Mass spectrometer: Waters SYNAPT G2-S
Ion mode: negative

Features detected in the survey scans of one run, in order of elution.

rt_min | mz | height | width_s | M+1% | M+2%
8.47 | 792.394 | 3.3e2 | 10 | - | -
8.48 | 557.008 | 5.1e2 | 11 | - | -
8.48 | 422.981 | 3.4e2 | 10 | - | -
8.48 | 353.200 | 3.3e2 | 3 | - | -
8.50 | 293.213 | 2.5e3 | 4 | 23 | -
8.50 | 263.128 | 1.5e3 | 8 | 20 | -
8.50 | 499.219 | 9.0e2 | 23 | - | -
8.50 | 533.234 | 6.2e2 | 16 | - | -
8.50 | 393.138 | 4.1e2 | 4 | - | -
8.50 | 285.244 | 3.9e2 | 5 | - | -
8.52 | 500.729 | 5.8e2 | 17 | - | -
8.52 | 456.088 | 5.3e2 | 13 | - | -
8.52 | 815.385 | 4.6e2 | 20 | - | -
8.54 | 793.403 | 2.8e3 | 60 | 46 | 13
8.54 | 670.406 | 2.6e3 | 4 | - | -
8.55 | 313.238 | 1.5e3 | 4 | - | -
8.55 | 269.212 | 6.6e2 | 4 | - | -
8.55 | 439.162 | 3.4e2 | 22 | - | -
8.57 | 330.174 | 2.5e3 | 13 | 20 | -
8.57 | 297.244 | 2.2e3 | 4 | 27 | -
8.57 | 955.455 | 1.3e3 | 39 | - | -
8.57 | 371.244 | 1.2e3 | 5 | - | -
8.57 | 595.288 | 9.1e2 | 15 | - | -
8.57 | 315.254 | 7.0e2 | 6 | - | -
8.57 | 791.394 | 5.2e2 | 16 | - | -
8.57 | 343.250 | 5.0e2 | 6 | - | -
8.59 | 373.166 | 2.1e3 | 28 | - | -
8.59 | 499.720 | 5.2e2 | 26 | - | -
8.60 | 255.232 | 2.2e3 | 4 | - | -
8.60 | 112.985 | 1.3e3 | 5 | - | -
8.60 | 689.332 | 5.5e2 | 7 | - | -
8.60 | 531.301 | 4.1e2 | 9 | - | -
8.63 | 566.347 | 2.4e3 | 4 | - | -
8.63 | 399.275 | 4.0e2 | 8 | - | -
8.65 | 500.226 | 8.7e2 | 21 | - | -
8.65 | 791.384 | 7.3e2 | 16 | - | -
8.65 | 360.130 | 3.2e2 | 12 | - | -
8.67 | 956.459 | 6.6e2 | 35 | - | -
8.67 | 355.251 | 5.7e2 | 10 | - | -
8.72 | 478.295 | 5.8e3 | 4 | 24 | -
